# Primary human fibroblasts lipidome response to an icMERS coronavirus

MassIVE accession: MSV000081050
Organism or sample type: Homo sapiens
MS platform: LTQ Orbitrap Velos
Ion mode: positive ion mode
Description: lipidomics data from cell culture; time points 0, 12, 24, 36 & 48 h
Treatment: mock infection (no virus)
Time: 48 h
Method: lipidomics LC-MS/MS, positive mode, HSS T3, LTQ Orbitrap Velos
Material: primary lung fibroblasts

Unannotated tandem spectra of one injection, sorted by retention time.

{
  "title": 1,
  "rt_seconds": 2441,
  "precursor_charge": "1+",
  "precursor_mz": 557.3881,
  "mz": [271.2816,293.0071,425.3510,476.9064,481.4893,483.3459,495.3973,496.5990,499.4008,501.3788,505.1200,512.7928,513.6572,538.6992,539.7460,540.6199,545.7796,549.1578],
  "I": [5,5,5,8,16,8,6,5,17,22,8,7,5,54,100,39,11,26]
}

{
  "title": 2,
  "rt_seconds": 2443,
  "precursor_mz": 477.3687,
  "mz": [109.1083,137.1212,165.1125,179.1350,181.1446,208.1826,213.1005,293.3327,296.3110,307.3414,341.4132,373.3834,403.2308,419.5094,421.3749,432.1724,459.5003,460.4523],
  "I": [7,6,9,8,5,6,6,6,5,6,6,5,8,14,22,20,100,44]
}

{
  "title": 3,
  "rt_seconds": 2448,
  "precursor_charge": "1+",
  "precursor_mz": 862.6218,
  "mz": [520.6480,538.4680,661.6345,677.7312,679.6595,682.7460,736.6216,774.6354,785.6216,803.6746,844.7113,845.7814],
  "I": [47,12,3,3,3,3,3,24,7,33,100,3]
}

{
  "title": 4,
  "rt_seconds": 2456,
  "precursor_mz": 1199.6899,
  "mz": [335.9671,337.0779,884.7330,885.8373,886.6979,1181.7986],
  "I": [7,3,5,14,30,100]
}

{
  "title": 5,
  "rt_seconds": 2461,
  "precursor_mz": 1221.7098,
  "mz": [856.7356,857.7509,930.8267,1018.7697,1019.9100,1203.9885],
  "I": [100,17,6,53,19,4]
}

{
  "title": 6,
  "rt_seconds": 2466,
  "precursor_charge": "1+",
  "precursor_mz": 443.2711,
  "mz": [197.1260,297.3302,324.0470,331.3748,367.1572,369.2009,371.8533,383.2034,384.2486,385.2955,387.2187,388.3076,398.4229,399.9212,401.7697,402.4032,425.4513,426.4601],
  "I": [5,5,4,6,5,4,4,9,6,5,100,17,8,8,5,4,42,11]
}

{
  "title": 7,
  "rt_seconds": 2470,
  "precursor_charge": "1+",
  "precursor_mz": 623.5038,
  "mz": [203.1773,267.2519,269.2899,325.3057,337.2948,338.2243,339.3138,340.3169,343.3602,461.4888,525.4073,549.4656,565.5472,567.4169,579.0056,605.4415,606.6778,614.9734],
  "I": [3,7,6,3,100,3,90,3,5,3,3,3,5,9,3,19,9,4]
}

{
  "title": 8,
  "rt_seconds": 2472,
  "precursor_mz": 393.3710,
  "mz": [113.0281,137.0822,149.0864,149.9456,150.9850,165.0398,207.1826,279.2407,280.2159,281.2375,309.2001,317.3714,318.3775,333.2122,349.3669,357.4267,375.3468,376.3532],
  "I": [7,8,10,9,12,10,7,9,12,17,12,19,7,19,7,18,100,46]
}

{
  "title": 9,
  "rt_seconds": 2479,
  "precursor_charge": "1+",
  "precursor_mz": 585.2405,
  "mz": [211.1702,227.1466,299.2964,309.1992,340.0990,437.2312,457.4625,504.8640,525.5488,527.3517,529.8039,540.7343,554.5886,566.3872,567.5756,568.3604,574.3312,576.8793],
  "I": [25,3,15,3,12,3,3,6,7,9,5,7,6,9,42,100,5,10]
}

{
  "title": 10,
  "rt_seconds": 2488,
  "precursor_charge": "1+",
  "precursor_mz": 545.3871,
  "mz": [271.3033,293.1373,433.3580,435.3674,441.2333,446.2587,457.7116,485.3746,486.7400,487.5265,489.4632,499.5600,500.4125,501.4263,514.5163,517.6514,527.3846,528.4982],
  "I": [5,5,9,5,6,6,9,10,15,20,10,15,100,6,6,9,74,12]
}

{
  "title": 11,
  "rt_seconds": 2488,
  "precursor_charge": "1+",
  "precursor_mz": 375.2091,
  "mz": [263.0833,319.1458,375.2081],
  "I": [19,76,100]
}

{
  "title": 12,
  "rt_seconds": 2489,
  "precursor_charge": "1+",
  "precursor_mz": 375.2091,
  "mz": [319.1249,320.1582,357.3952,358.2592,359.0588],
  "I": [100,10,7,3,15]
}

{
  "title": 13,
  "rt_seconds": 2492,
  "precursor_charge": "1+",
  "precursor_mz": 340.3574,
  "mz": [81.0574,95.1023,109.1008,137.0780,140.1180,152.0441,242.2938,250.2098,265.8209,267.3211,268.2325,280.2955,282.1986,284.2443,285.3394,322.3144,323.3318],
  "I": [2,2,2,2,2,3,3,4,3,14,38,7,2,100,2,5,6]
}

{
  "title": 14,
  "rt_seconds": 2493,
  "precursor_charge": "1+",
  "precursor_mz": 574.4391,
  "mz": [238.7590,311.3206,313.3465,337.3330,339.3928,340.4196,461.4693,487.4582,499.5326,514.4463,515.4719,518.1128,529.4692,539.4680,555.7973,556.6299,557.4647,558.7526],
  "I": [19,32,31,19,40,33,18,34,25,28,50,21,43,26,41,100,70,18]
}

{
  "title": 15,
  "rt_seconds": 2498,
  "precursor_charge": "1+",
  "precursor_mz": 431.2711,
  "mz": [98.9840,149.0235,208.9531,311.2944,319.1458,375.2080,431.2697],
  "I": [11,2,3,2,23,100,6]
}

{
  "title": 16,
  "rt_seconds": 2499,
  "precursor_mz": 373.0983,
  "mz": [149.0459,207.8391,223.0628,240.2466,246.9610,266.9982,268.0006,268.9963,270.9719,283.0480,283.2630,285.0098,286.0095,287.0069,301.0586,307.2646,330.3171,357.0677],
  "I": [6,3,3,3,3,10,3,31,4,5,7,23,16,100,7,3,3,58]
}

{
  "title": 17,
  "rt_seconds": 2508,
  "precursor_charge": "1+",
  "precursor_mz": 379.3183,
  "mz": [109.1196,137.1838,183.2288,193.1661,197.1018,207.1740,225.1344,235.1947,239.2028,253.2065,263.2615,267.2509,281.2488,309.3094,323.3638,333.3817,361.3889,362.3174],
  "I": [11,8,8,9,12,10,10,8,16,11,7,10,14,12,14,13,100,12]
}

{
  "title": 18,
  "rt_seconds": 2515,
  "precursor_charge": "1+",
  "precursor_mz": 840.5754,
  "mz": [437.3785,438.3188,461.3799,509.2983,510.3580,511.4419,513.2811,655.7195,700.4868,753.6747,781.7460,782.8530,785.6512,804.7617,806.6868,822.0845,822.7803,840.5691],
  "I": [16,13,5,15,23,4,5,26,20,5,11,9,5,17,47,5,100,20]
}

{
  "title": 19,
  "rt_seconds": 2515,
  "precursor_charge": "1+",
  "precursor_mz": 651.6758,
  "mz": [115.8877,174.1216,174.2255,184.0733,185.0771,204.7784,242.7741,258.0248,258.2423,326.3419,332.8661,403.8358,499.4836,555.8707,570.2968],
  "I": [5,5,5,98,12,4,5,6,5,100,4,5,5,5,5]
}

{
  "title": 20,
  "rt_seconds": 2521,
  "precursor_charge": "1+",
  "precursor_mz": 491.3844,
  "mz": [107.0059,138.0595,178.9734,270.3018,305.3171,337.2784,357.3705,373.2656,389.3800,431.4700,433.4258,435.4040,446.5437,449.3397,455.5453,473.4818,474.4045,483.0447],
  "I": [3,4,3,8,5,3,3,4,5,20,23,4,5,9,7,100,9,8]
}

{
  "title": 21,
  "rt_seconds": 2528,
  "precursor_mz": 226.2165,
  "mz": [72.0906,122.9648,136.1033,137.0255,141.1653,149.8832,154.1065,155.1588,166.1257,167.1967,180.1767,181.2213,184.1191,185.0473,190.1770,208.1955,209.1833,211.1948],
  "I": [20,12,9,7,6,7,5,5,51,54,16,5,5,11,15,100,19,5]
}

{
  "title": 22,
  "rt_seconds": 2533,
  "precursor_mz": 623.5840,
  "mz": [228.2169,269.2551,286.2274,319.2677,337.2776,339.3811,340.2756,361.2864,465.4727,531.5517,547.6555,549.3405,563.4763,565.5374,593.3725,605.5815,606.6520,623.5800],
  "I": [3,5,100,3,27,30,4,9,3,3,37,5,3,3,3,11,2,10]
}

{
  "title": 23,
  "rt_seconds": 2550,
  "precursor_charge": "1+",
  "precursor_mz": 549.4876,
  "mz": [151.1591,193.1124,211.2215,219.1967,239.1892,247.2546,265.2339,321.3507,461.7361,475.5477,491.4981,503.3763,504.4785,531.5234,532.5358,540.8212,541.5537,549.4827],
  "I": [4,6,16,4,8,7,48,9,3,9,8,9,68,29,7,6,4,100]
}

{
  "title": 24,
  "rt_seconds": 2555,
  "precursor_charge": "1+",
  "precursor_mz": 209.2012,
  "mz": [93.0850,100.0910,107.0868,111.0813,128.9441,133.0871,135.0143,139.1625,149.0240,150.0773,151.0849,153.0533,167.1824,168.0885,181.0804,182.2189,191.1525,192.2487],
  "I": [18,12,9,8,6,10,17,40,13,4,10,23,9,8,4,17,100,14]
}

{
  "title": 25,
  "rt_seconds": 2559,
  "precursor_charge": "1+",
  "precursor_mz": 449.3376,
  "mz": [123.0459,151.1505,182.8624,195.1796,309.2688,335.3917,365.2073,376.3618,383.4167,389.1701,391.3917,392.7867,404.2075,407.2970,413.7746,431.4590,432.3403,443.9905],
  "I": [7,4,5,4,8,4,6,7,5,5,12,9,9,5,4,100,7,4]
}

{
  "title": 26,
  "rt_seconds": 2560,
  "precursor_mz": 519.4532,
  "mz": [251.2205,363.4314,364.4187,365.4088,405.3782,406.3493,407.3393,446.5187,461.3102,463.3418,474.3902,491.9845,501.4821,502.4058,503.5177,504.5034],
  "I": [2,2,8,11,13,72,100,2,3,3,2,2,14,5,4,21]
}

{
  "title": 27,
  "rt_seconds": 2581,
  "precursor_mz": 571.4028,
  "mz": [287.2324,288.2596,309.2169,315.2032,335.3524,371.4456,439.4174,486.1714,495.4389,497.4309,511.3319,513.3983,515.6057,535.4276,552.5800,553.5465,554.5488,562.8990],
  "I": [8,10,8,9,7,10,9,8,9,14,19,19,8,8,28,100,63,15]
}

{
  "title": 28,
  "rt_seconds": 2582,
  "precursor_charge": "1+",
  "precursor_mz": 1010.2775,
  "mz": [340.0062,608.4003,636.2933,654.3118,925.5587,993.4667],
  "I": [16,2,100,64,3,5]
}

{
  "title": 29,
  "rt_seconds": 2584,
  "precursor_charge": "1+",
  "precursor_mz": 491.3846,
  "mz": [165.1779,270.2598,346.6614,383.0769,391.4224,403.3787,421.4877,430.2029,431.4637,433.4713,434.6745,435.5123,446.4643,459.5385,464.0883,473.4545,474.4191,483.1915],
  "I": [4,6,5,3,3,4,4,3,24,12,3,7,5,5,5,100,16,8]
}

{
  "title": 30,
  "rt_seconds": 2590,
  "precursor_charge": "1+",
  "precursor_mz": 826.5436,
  "mz": [184.0377,575.5286,622.3066,641.6677,703.7393,726.4240,739.5770,741.5385,742.3455,754.1103,755.6906,767.6082,768.5931,790.9769,792.4597,794.9274,808.6547,809.5763],
  "I": [62,9,9,13,9,11,75,100,9,10,10,34,12,8,9,9,99,16]
}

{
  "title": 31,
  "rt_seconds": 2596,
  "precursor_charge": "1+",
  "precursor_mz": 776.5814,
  "mz": [184.0014,184.9322,591.7062,652.7269,689.5497,758.7144],
  "I": [100,2,15,3,6,38]
}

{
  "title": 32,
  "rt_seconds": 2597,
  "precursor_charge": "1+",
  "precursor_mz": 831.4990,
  "mz": [265.0623,282.9887,284.2504,415.3817,507.3530,549.5526,571.6086,575.3198,589.6564,744.5734,772.6760,813.6187],
  "I": [3,100,2,2,2,31,30,5,7,2,6,4]
}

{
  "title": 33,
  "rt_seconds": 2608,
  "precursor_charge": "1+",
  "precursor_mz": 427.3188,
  "mz": [110.8931,113.1520,129.0822,143.1045,189.0681,217.1718,269.2588,287.2685,307.3530,308.2693,315.1832,339.3695,349.2926,353.2758,367.3910,371.3238,409.3810,410.3654],
  "I": [4,4,9,10,10,44,100,23,82,8,31,8,5,7,9,7,56,11]
}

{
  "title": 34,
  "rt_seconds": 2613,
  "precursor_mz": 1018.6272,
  "mz": [856.7567,857.7872],
  "I": [100,43]
}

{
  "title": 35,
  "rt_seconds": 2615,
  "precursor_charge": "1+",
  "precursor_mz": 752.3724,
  "mz": [95.0893,125.0008,146.9805,184.0733,185.0774,227.0212,409.1689,437.2021,499.1281,543.4973,575.7993,638.0182,665.4130,734.2651],
  "I": [4,5,5,100,17,5,7,8,5,4,7,4,19,5]
}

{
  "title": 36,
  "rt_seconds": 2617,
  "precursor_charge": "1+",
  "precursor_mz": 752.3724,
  "mz": [183.9504,185.1786,364.3968,392.4008,478.1710,504.4359,613.5939,615.7364,665.5349,678.4345,689.7037,691.7244,693.5324,695.3612,709.5370,717.4571,734.6156,735.5553],
  "I": [100,10,8,9,10,14,10,9,94,10,9,8,36,18,18,13,25,31]
}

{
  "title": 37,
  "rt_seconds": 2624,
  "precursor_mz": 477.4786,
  "mz": [129.0815,151.1063,210.1161,239.2712,285.1980,309.2886,331.0748,393.0438,403.4743,417.4290,418.3352,419.4459,421.3953,431.4193,433.3793,435.3241,459.4544,460.3597],
  "I": [5,7,5,5,6,6,5,10,6,20,6,20,5,9,5,14,100,39]
}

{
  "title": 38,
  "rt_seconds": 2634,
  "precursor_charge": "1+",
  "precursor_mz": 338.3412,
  "mz": [81.0436,95.1184,97.0897,123.0886,135.0942,142.0859,149.1263,185.0392,194.1663,212.1277,221.2725,226.2675,237.1576,254.3038,265.3019,282.3391,320.3883,321.3805],
  "I": [3,4,4,5,4,4,5,3,2,5,3,4,2,5,4,9,7,100]
}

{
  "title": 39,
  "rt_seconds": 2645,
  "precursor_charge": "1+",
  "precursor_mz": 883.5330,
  "mz": [283.1145,293.2696,311.2662,313.3608,367.3307,391.3405,423.3631,441.0710,578.6399,621.6029,623.5864,741.4139,798.7472,809.5039,824.5271,825.4984,861.8408,865.5251],
  "I": [5,3,4,4,9,6,3,3,4,7,100,3,49,3,5,3,3,4]
}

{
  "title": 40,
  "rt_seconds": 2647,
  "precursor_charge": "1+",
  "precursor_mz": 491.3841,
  "mz": [163.0803,189.2193,269.3269,270.3351,319.3057,415.3539,417.4520,431.5073,433.3228,434.5103,445.3509,446.4663,447.2159,455.5285,457.5061,473.4372,474.5040,483.0020],
  "I": [7,6,6,16,6,6,14,32,10,8,7,19,12,20,8,100,20,6]
}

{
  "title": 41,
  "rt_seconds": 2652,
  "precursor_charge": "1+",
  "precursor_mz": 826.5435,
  "mz": [184.0353,468.2893,487.3403,488.4287,641.7003,668.3708,738.6516,739.6250,741.5845,745.0380,766.7329,767.7415,768.6470,780.6245,790.8014,792.7133,808.6120,809.6340],
  "I": [31,7,12,6,42,6,6,33,24,8,23,29,11,6,18,71,100,15]
}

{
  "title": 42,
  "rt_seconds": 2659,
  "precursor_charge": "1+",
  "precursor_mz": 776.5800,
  "mz": [183.9942,512.5066,591.5958,689.6789,758.6785,759.6794],
  "I": [100,2,13,6,19,3]
}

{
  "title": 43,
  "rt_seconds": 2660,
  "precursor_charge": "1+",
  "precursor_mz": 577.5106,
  "mz": [135.1250,136.0516,149.1105,150.1812,237.1837,238.2206,239.2799,247.3065,265.3342,266.2961,267.2809,502.5563,517.4425,519.4778,520.5756,559.4991,560.5168,568.9503],
  "I": [15,17,18,13,85,99,31,20,57,100,45,28,14,14,18,47,28,31]
}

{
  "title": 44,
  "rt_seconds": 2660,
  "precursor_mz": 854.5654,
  "mz": [116.8494,135.9398,148.1048,184.0737,204.8456,219.2755,286.9902,287.9940,308.8485,363.3640,408.4237,460.8531,523.0818,549.4808,562.9070,600.3168,790.9865,803.0233],
  "I": [4,5,4,40,5,4,100,24,5,4,4,5,4,5,5,5,5,5]
}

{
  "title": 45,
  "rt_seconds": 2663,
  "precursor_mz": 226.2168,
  "mz": [100.0576,122.1280,123.1438,124.1287,129.0237,138.0788,140.1240,141.1703,155.1442,166.2158,169.2115,180.1570,184.0430,191.2136,192.1403,193.1913,208.0997,209.0941],
  "I": [9,5,8,8,8,9,7,8,21,62,7,6,11,7,7,8,100,29]
}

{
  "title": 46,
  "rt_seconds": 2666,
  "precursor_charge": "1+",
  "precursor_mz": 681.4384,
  "mz": [398.2019,419.3087,475.4911,476.4313,487.3600,557.5448,569.3986,574.9906,605.6576,619.5518,623.3463,625.3792,636.5961,651.2869,660.4616,663.5890,664.4373,669.8771],
  "I": [23,20,35,52,25,27,28,21,22,21,30,43,23,21,22,100,83,21]
}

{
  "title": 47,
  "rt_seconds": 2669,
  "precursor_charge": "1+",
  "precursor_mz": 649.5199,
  "mz": [184.0085,195.1385,211.1686,213.0887,223.0715,225.1449,251.1521,253.2473,293.3052,321.3906,339.3403,363.3455,367.3731,471.3574,527.4920,591.5775,593.4764,631.6407],
  "I": [23,18,15,20,13,13,14,24,19,21,100,22,28,28,17,13,30,60]
}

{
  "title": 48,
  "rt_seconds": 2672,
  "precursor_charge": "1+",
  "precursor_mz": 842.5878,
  "mz": [184.0933,339.2894,361.4217,441.3680,459.3692,464.2849,485.2960,486.2899,487.2224,505.3974,657.7004,662.4564,702.6375,755.6112,806.8461,808.7288,824.6450,825.7024],
  "I": [16,5,6,5,7,6,7,11,12,25,13,16,18,9,7,31,100,34]
}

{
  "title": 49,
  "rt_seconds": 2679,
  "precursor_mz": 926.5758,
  "mz": [287.0638,509.3897,589.4210,614.3931,627.6918,666.7482,685.7322,764.5820,798.0940,841.5983,842.7231,867.2007,867.8527,868.7963,869.7319,884.4427,908.6804,909.8389],
  "I": [17,12,15,24,15,47,13,18,24,100,15,39,27,26,17,17,14,34]
}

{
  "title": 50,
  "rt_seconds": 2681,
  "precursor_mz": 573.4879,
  "mz": [145.0734,215.1694,267.3138,289.2319,313.3552,339.3286,340.7119,341.3504,395.3542,419.2549,455.4077,475.5188,513.3385,514.1890,515.5964,517.4875,555.5043,556.6142],
  "I": [8,24,17,13,27,10,9,100,10,18,8,14,11,9,16,25,47,9]
}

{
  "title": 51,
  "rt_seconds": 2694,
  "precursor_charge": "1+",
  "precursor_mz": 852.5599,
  "mz": [184.1066,286.9994,375.3455,639.5964,692.5963,730.7850,765.5549,766.5814,781.6146,793.3794,794.7669,809.1606,816.9469,818.8329,821.0721,834.6962,835.5645,847.6997],
  "I": [42,61,13,14,11,12,100,26,15,56,11,16,12,91,11,72,18,11]
}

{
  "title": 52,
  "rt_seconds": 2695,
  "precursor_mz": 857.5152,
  "mz": [264.9995,282.9751,575.5405,597.5197,615.6108],
  "I": [2,100,48,66,7]
}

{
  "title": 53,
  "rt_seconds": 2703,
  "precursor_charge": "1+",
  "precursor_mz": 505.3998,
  "mz": [265.2959,290.3621,301.1978,305.3285,381.1966,407.4478,417.4243,427.4950,431.3061,445.5084,447.1888,449.3608,469.5536,477.5460,487.4482,488.4827,489.3013,497.3784],
  "I": [5,4,5,7,4,6,4,5,9,22,9,6,11,10,100,9,7,16]
}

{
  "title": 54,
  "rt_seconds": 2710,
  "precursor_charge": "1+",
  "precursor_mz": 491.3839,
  "mz": [123.0499,151.1250,205.1883,211.2109,333.3932,377.4615,391.4829,407.4345,415.5086,431.5059,432.5269,433.4462,435.2267,446.5037,455.5015,456.5372,474.5436,477.9366],
  "I": [26,16,12,9,9,12,13,12,23,68,13,30,11,100,40,9,42,15]
}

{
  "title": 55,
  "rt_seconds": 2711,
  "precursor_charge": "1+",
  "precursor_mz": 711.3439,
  "mz": [97.1014,98.9850,106.0253,128.9095,157.8100,184.0735,185.0766,278.9136,613.4086],
  "I": [5,4,3,3,3,100,8,3,26]
}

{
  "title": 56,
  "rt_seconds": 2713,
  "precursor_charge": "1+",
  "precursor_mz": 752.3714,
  "mz": [183.9330,185.0203,392.3686,439.3969,529.0975,553.6240,606.6197,611.6898,653.7636,665.5644,692.6314,693.6339,694.6083,716.8171,733.7773,734.6810,735.7471,743.2680],
  "I": [100,7,4,5,3,3,4,4,4,40,4,5,7,4,11,14,5,4]
}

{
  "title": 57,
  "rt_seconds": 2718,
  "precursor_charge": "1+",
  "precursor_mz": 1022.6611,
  "mz": [500.3976,518.7136,536.6935,602.3273,680.6522,698.5622,721.7783,763.3489,794.6179,817.7370,860.7897,903.7031,937.5942,956.9527,964.8264,987.8691,1004.8309,1005.7999],
  "I": [10,57,23,4,8,7,5,4,4,8,11,100,9,8,8,4,70,10]
}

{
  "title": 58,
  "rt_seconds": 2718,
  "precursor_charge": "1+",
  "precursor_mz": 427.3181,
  "mz": [101.0595,111.0440,127.9928,129.0543,152.1353,190.1343,380.0845,409.3427,427.3183],
  "I": [10,17,4,12,5,5,5,7,100]
}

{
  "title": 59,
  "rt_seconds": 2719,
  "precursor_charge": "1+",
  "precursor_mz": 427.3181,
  "mz": [111.0425,129.0464,130.9678,139.0924,185.1569,233.2695,259.1732,269.1854,287.3044,315.3020,339.2726,369.6600,371.4262,385.3766,408.7740,409.4705,410.3574,418.7171],
  "I": [7,21,4,6,12,5,6,100,18,28,5,5,10,6,14,70,22,9]
}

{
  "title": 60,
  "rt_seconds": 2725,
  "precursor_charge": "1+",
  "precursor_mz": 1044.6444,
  "mz": [882.7473,883.7505],
  "I": [100,74]
}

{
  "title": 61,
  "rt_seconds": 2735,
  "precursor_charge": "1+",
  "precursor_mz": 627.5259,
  "mz": [199.1349,203.2096,204.2311,270.2542,271.2148,339.3573,340.3428,341.3587,345.3600,395.3836,609.5546,610.6021],
  "I": [2,4,4,6,3,46,100,75,3,2,4,3]
}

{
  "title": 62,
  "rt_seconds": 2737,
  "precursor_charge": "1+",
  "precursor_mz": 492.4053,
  "mz": [437.3335,447.5349,448.4245,475.4808,476.5084],
  "I": [4,14,100,15,2]
}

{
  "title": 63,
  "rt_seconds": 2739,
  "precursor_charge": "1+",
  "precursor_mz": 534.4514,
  "mz": [270.2217,349.3168,353.3522,404.3655,406.4870,408.3397,439.4573,471.3076,476.4446,478.5052,488.4505,489.4134,498.6855,499.4523,516.5041,517.4568,525.4561,528.4755],
  "I": [11,8,7,7,7,7,8,9,14,14,7,7,8,9,100,47,9,10]
}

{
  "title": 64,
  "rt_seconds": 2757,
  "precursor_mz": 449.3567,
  "mz": [85.0513,98.9965,123.0169,141.0274,142.0807,143.1393,149.0456,151.0741,289.0423,290.1184,291.1553,307.1896,308.1899,309.2098,383.4386,389.4691,431.4856,433.1722],
  "I": [64,34,6,100,79,19,7,6,29,67,70,27,82,94,9,7,89,6]
}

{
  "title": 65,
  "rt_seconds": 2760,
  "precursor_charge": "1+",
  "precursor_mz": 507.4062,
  "mz": [132.1215,139.1275,223.1742,237.2517,253.1111,367.4159,409.4354,433.4803,447.6541,448.4224,450.3663,451.4428,461.5233,462.5038,463.3817,465.3873,471.3970,490.4930],
  "I": [39,27,26,27,28,23,47,35,33,32,20,100,45,30,21,25,48,73]
}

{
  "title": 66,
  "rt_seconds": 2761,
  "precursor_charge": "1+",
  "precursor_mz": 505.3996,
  "mz": [199.1718,297.9136,299.1926,307.3692,341.3926,351.2790,377.4124,424.6869,445.1062,447.4066,449.3329,460.4200,469.4441,477.3497,486.4216,487.5262,488.4565,497.4479],
  "I": [7,5,6,6,8,11,8,6,12,6,31,5,19,12,10,100,5,23]
}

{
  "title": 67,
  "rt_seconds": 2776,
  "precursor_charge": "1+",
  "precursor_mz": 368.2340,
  "mz": [106.0728,213.2685,256.1687,270.2540,284.2804,298.2766,308.3847,310.3113,311.2249,312.2221,313.2755,327.0074,332.8999,340.3008,350.2634,351.2792,353.2677,354.2988],
  "I": [3,3,9,5,5,3,3,3,12,100,3,4,3,35,24,9,100,9]
}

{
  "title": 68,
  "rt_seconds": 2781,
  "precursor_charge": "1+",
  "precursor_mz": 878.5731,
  "mz": [286.9960,377.4346,504.4669,554.7764,578.6218,619.6160,674.5847,682.5510,719.6592,753.4937,791.6273,792.7333,811.6375,820.8346,826.5553,842.7708,860.8551,861.8099],
  "I": [68,9,6,9,6,8,6,6,17,6,100,24,10,13,22,15,29,7]
}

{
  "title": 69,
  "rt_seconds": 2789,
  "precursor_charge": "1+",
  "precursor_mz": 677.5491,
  "mz": [124.9997,184.0733,185.0768,186.0776],
  "I": [3,100,28,12]
}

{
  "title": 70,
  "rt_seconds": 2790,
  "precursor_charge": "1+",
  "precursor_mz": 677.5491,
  "mz": [184.0491,185.0297,186.0287,659.6871],
  "I": [100,37,14,18]
}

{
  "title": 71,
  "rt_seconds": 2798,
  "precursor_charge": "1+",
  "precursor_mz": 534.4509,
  "mz": [131.8390,150.0883,171.1392,251.2171,279.2462,402.2578,439.1989,447.4697,470.4277,475.5065,476.5112,490.4319,498.5053,504.6664,505.4312,516.5240,517.5020,525.8385],
  "I": [6,6,9,7,13,7,8,36,6,8,8,6,8,8,6,100,70,17]
}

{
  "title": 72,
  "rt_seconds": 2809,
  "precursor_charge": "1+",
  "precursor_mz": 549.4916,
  "mz": [135.0801,219.2796,237.1574,239.2740,285.3335,293.3173,313.3193,341.3998,489.4810,491.5104,493.3544,494.3595,514.6257,531.5653,532.5338,540.7822],
  "I": [5,7,11,10,4,3,100,4,2,2,28,7,3,22,5,8]
}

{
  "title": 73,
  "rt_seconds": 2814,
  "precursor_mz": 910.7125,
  "mz": [283.0252,284.1398,369.3521,597.7833,628.6326,648.7048,649.6732,650.6266,651.6562,699.7685,725.7091,798.9585,804.5384,826.6052,836.9123,852.8864,853.8591,892.5859],
  "I": [12,16,33,10,14,40,39,100,84,10,9,10,15,75,17,14,13,52]
}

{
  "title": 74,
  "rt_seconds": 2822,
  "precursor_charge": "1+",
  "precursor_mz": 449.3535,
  "mz": [86.0834,99.0416,100.0418,141.0610,142.0918,143.0956,149.0219,150.0378,151.0507,289.1660,290.1736,291.1683,307.2236,308.2418,309.2428,413.4166,430.5273,431.4430],
  "I": [13,26,15,95,66,19,5,3,3,37,100,87,8,31,32,3,2,17]
}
